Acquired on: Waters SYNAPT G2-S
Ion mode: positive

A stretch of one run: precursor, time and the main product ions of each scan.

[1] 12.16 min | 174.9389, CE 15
164.0416 57
163.1296 33
159.0923 52
156.0782 33
144.0826 39
136.0751 35
136.0216 78
135.0939 100
135.0137 41
134.0681 37
132.0777 100
121.0739 72
109.0765 42

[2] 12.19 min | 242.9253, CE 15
235.0977 22
230.2494 37
226.0323 21
215.0908 24
208.1372 38
205.0717 50
204.1521 26
200.0938 28
195.9549 29
190.2061 34
188.0912 22
187.1187 29
186.1038 100
185.0838 31
184.2096 25
175.1484 49
174.0741 62
171.1078 29
143.0719 29
132.0549 32
129.0490 24
105.0689 50
104.0515 24

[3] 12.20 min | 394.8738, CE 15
381.1768 89
379.2262 30
357.2485 39
346.1804 38
345.8371 30
337.2526 34
309.8808 22
292.1839 23
266.0980 100
261.1045 25
224.2467 48
192.1340 26
161.0464 72

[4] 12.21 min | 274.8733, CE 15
262.1223 22
260.0575 13
232.1068 17
230.0686 14
219.0602 19
209.0749 17
207.0865 33
201.1297 16
201.0470 100
181.8600 14
180.0564 18
173.0510 17
171.0380 48
154.0824 24
125.0800 27

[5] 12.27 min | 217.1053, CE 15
207.7840 35
201.0490 35
199.0932 37
198.1205 56
176.1088 35
175.1212 40
173.0510 37
161.9990 27
161.0935 31
160.0618 34
157.0868 60
141.8510 48
136.0751 48
136.0241 46
130.0801 27
123.0817 100
118.0670 44
115.0528 79
108.9156 31

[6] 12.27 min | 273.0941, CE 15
256.1356 37
256.1286 75
175.0952 37
172.1213 100
166.7959 44
153.0928 31
150.1024 47
150.0804 67
137.0968 33
135.0649 42
133.8877 36
132.0792 33
128.0620 44
119.0596 49
114.0694 40

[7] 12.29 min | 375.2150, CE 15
362.2167 85
355.9132 54
317.0928 58
307.1370 65
292.8080 65
292.1952 81
255.2253 69
249.1631 58
239.0808 73
213.0912 96
174.0164 77
109.1008 100
107.0601 62

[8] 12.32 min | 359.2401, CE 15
359.2409 100
357.1682 4
353.1089 6
337.1430 3
334.3756 7
329.7168 3
316.1906 3
293.2082 3
283.2067 9
279.2914 7
263.2462 5
262.1445 4
252.0359 3
234.2525 5
227.2511 4
173.1082 6
151.1221 3
141.0699 10
124.8705 5

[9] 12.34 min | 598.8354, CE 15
571.9899 100
570.6199 39
552.3152 78
518.6824 53
490.2763 45
465.9614 37
423.1606 39
406.1200 55
399.1432 41
382.8949 59
375.1157 53
358.3784 35
326.6802 63
312.9412 47
244.9186 96
242.9237 51
241.9352 31
240.1327 80
229.1958 57
209.9763 31
205.0992 80
194.9407 37
191.9176 37
174.9362 37
160.9036 45
123.9411 33
122.9264 31
106.9538 31

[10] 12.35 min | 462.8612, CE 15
433.8275 41
421.3034 46
410.2489 52
398.2334 46
388.2188 27
380.6851 25
380.1422 71
371.9420 39
366.6785 25
357.1740 36
350.9193 50
349.3405 27
325.0078 27
310.1320 34
258.8852 30
231.0907 29
192.8677 34
166.1614 50
158.9656 48
151.0902 38
122.9245 100
114.1278 39
109.8723 29
106.9518 54

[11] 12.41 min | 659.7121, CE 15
655.9935 74
636.0037 37
634.6503 65
634.3663 76
631.0167 35
630.0203 35
629.8684 100
618.3461 41
581.4855 32
520.5089 25
519.4045 25
475.3435 31
441.9518 35
327.0772 43
311.0873 43
261.0444 24
239.2294 31
227.2012 28
223.0107 22
216.8382 25
197.1112 44
190.9145 50
185.0801 72
166.9484 22
160.8980 26
148.9633 44
122.9257 41
106.9505 60

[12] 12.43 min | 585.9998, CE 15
561.9678 100
552.3410 73
546.4286 39
507.3244 44
486.0577 32
431.9718 47
303.7614 47
298.9591 27
289.1874 25
269.9046 47
229.0685 27
221.1429 32
190.9126 25
173.9957 25
124.9226 46
121.0666 47
106.9527 36

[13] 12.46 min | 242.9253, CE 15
234.0352 27
226.1061 52
226.0129 51
203.0045 46
202.1352 46
200.0899 25
193.1124 100
187.1231 42
176.0916 30
175.0880 34
173.1055 81
169.0763 27
163.0983 51
162.0728 28
161.0841 36
160.1019 43
156.8665 24
150.0537 24
143.8126 36
114.0894 24

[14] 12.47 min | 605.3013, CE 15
603.5158 100
600.8401 51
592.5206 21
586.8290 44
586.6445 44
580.6809 61
568.7747 25
566.3328 48
544.5463 29
529.2884 43
482.4220 27
476.8667 22
468.2031 21
453.0404 30
445.7693 22
424.0301 21
423.2147 22
408.7940 26
403.1071 23
391.1327 23
373.1165 22
355.1502 45
316.9897 25
284.9150 23
248.9781 35
233.2633 25
164.9373 60
112.8996 71

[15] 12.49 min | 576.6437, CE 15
576.6512 21
565.6827 15
551.6656 34
551.6539 100
551.3235 53
543.7504 16
540.0927 14
536.9686 26
533.8586 13
485.2629 28
477.9589 13
433.0765 13
425.9023 27
417.2772 18
403.2224 14
392.1966 13
376.8721 15
341.7968 40
335.8187 13
330.1156 18
319.8092 20
274.8722 27
215.0647 19
199.1671 20
190.9122 19
168.9044 18
139.9150 17
135.0802 16

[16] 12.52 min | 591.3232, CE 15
566.9827 70
566.3508 86
566.3328 89
565.9940 100
562.0468 74
551.3276 58
549.3474 79
540.4991 51
537.3686 75
522.0226 63
521.6829 46
487.5101 60
457.0776 63
444.4751 47
439.4213 61
432.3821 68
427.8392 84
425.1682 65
416.4254 67
411.2342 56
410.8958 49
397.7084 86
396.1032 60
329.1595 51
233.0526 42
208.9800 51
187.0989 42
167.1755 49

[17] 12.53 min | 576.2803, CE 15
570.1977 33
552.8121 100
551.9772 93
543.2515 67
540.5600 56
537.4238 33
536.6393 40
531.2520 53
499.9103 29
496.2826 44
484.5697 93
458.8058 36
453.9712 36
445.8645 31
443.5015 26
406.7230 27
349.1816 37
345.9689 70
343.7425 39
322.8946 26
312.0872 27
271.1483 26
266.9970 39
255.9826 31
211.9670 27
188.8643 27
166.9493 63
103.1382 26

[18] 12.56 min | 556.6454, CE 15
556.6442 61
542.3300 21
519.1613 16
514.2504 100
473.1077 16
423.1087 16
420.7649 20
372.2950 23
356.7653 20
316.1541 16
313.0860 15
312.0795 45
308.0611 29
202.8613 32
200.8659 16
166.9508 30
144.9260 22

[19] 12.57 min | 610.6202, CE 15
598.3271 27
586.6605 40
586.3343 20
586.0085 40
585.9927 47
585.6287 28
581.2737 27
580.6836 29
580.6626 68
578.8630 19
558.4445 23
448.3403 22
447.2581 20
402.9951 27
401.9865 21
400.9740 22
385.8103 26
355.0659 37
335.3262 21
329.3212 22
281.0548 29
268.0033 22
266.9984 100
260.9253 27
221.0900 52
221.0821 21
166.9334 26
147.0661 23

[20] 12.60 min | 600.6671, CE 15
573.3196 68
573.0720 100
557.3087 87
552.7680 50
537.8094 48
536.7617 32
503.5170 42
483.5458 27
481.3102 52
476.3557 37
473.4233 42
463.2426 29
446.5074 49
434.8229 48
424.0999 82
407.1636 42
395.7061 45
393.1458 36
376.7997 40
335.8020 27
330.8693 45
325.9124 42
324.2888 31
314.1362 46
236.0994 29
202.0453 39
184.7866 45
124.9260 36

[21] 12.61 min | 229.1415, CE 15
229.1405 100
217.1043 29
215.1284 69
215.0993 27
214.1006 56
212.1162 57
196.1903 44
189.1270 41
187.0843 41
186.1021 58
185.1046 34
179.8780 36
175.1195 25
174.1279 31
161.0815 25
160.1103 44
159.0901 44
158.0983 25
148.0932 41
146.0807 30
146.0719 49
135.0967 54
131.0616 53

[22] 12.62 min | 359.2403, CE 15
359.2399 100
353.0994 5
342.1236 4
322.1513 4
321.9864 5
313.1447 5
300.1688 5
287.1364 9
278.1349 5
275.0671 5
268.3021 4
223.0357 3

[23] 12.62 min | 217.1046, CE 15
176.1438 51
176.1123 45
173.1094 85
160.0868 51
135.0997 100
132.0697 58
128.0653 55
128.0461 67
120.0802 91
117.0449 48
111.0740 45

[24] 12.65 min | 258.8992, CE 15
251.2380 31
243.1578 25
242.1221 32
232.1433 36
220.1431 29
205.0743 36
203.0060 31
201.1045 29
200.1421 27
187.1852 34
178.1793 59
177.8884 47
177.1401 44
174.0931 27
173.0972 100
147.0713 25
141.0592 47
139.8719 27
136.0863 29

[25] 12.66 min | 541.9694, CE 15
534.3141 44
526.1893 51
522.2055 38
518.5730 47
515.3290 91
510.3200 96
495.3529 36
486.2064 42
464.3912 36
462.4605 78
441.2557 58
438.2136 42
433.4138 42
380.8643 36
375.0582 58
332.0088 58
281.0024 69
260.1950 49
242.1334 76
227.1220 44
216.8377 47
210.0079 40
166.9371 62
163.1109 100
149.0673 53
148.9632 51
112.8962 41
105.0693 42

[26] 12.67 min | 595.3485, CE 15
595.3423 39
570.9659 49
570.6265 44
566.0213 27
559.3124 21
523.7761 48
521.3508 21
520.7950 25
515.8094 15
495.5184 28
480.3888 40
461.2578 31
394.8738 33
390.7715 48
377.1128 22
315.1757 18
308.8984 18
262.2672 13
258.8997 58
247.2082 21
245.1061 18
244.8949 18
199.0968 16
190.9150 43
188.0303 21
178.9671 14
154.9664 19
122.9228 100

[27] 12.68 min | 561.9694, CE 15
540.9567 53
537.3080 43
536.9769 44
501.4880 25
495.4617 22
479.2639 25
447.6852 81
447.4825 41
421.1086 46
405.1849 28
397.1986 28
297.8734 22
295.0260 24
271.1556 22
259.9061 29
258.8975 21
256.0920 21
228.9346 38
222.9558 28
218.8338 38
206.8821 22
190.9181 35
190.9109 22
122.9251 100
117.0888 32

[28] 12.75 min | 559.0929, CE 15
559.0939 69
523.8817 37
521.9051 73
499.1541 53
479.2829 39
470.4868 100
470.3086 31
434.4190 69
429.9392 73
369.2359 71
364.7135 49
358.1380 57
344.9631 37
339.2162 31
317.3560 51
303.2095 43
291.2394 51
283.2647 35
276.8030 37
266.8661 59
258.9040 29
216.9261 39
194.0849 33
178.9766 43
150.9762 31
140.1279 35
122.9264 31
112.8972 43

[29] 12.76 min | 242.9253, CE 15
231.1421 40
229.1459 62
227.1523 38
220.8915 64
216.0810 42
212.1448 67
211.0606 100
210.0996 60
202.1377 93
202.0775 47
200.0756 62
199.1123 58
198.1004 44
182.0782 64
178.0981 47
174.1266 42
174.1042 42
168.0816 58
162.1140 56
161.0712 58
160.0878 60
156.0941 39
149.1075 46
146.0965 69
145.0654 49
134.0936 80
124.0862 66
122.9210 49

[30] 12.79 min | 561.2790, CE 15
549.2174 74
547.2286 53
546.1230 34
542.0944 40
541.6003 100
522.7285 58
474.3854 62
455.5545 67
448.8253 70
436.1801 37
427.7728 84
427.3013 38
342.9889 32
321.0850 36
310.7334 38
308.2841 42
282.9086 37
274.8242 33
258.9016 57
252.9606 36
213.0148 82
208.0204 40
170.0937 42
141.8952 33
129.0071 32
122.9228 49
106.9483 45
103.0605 36
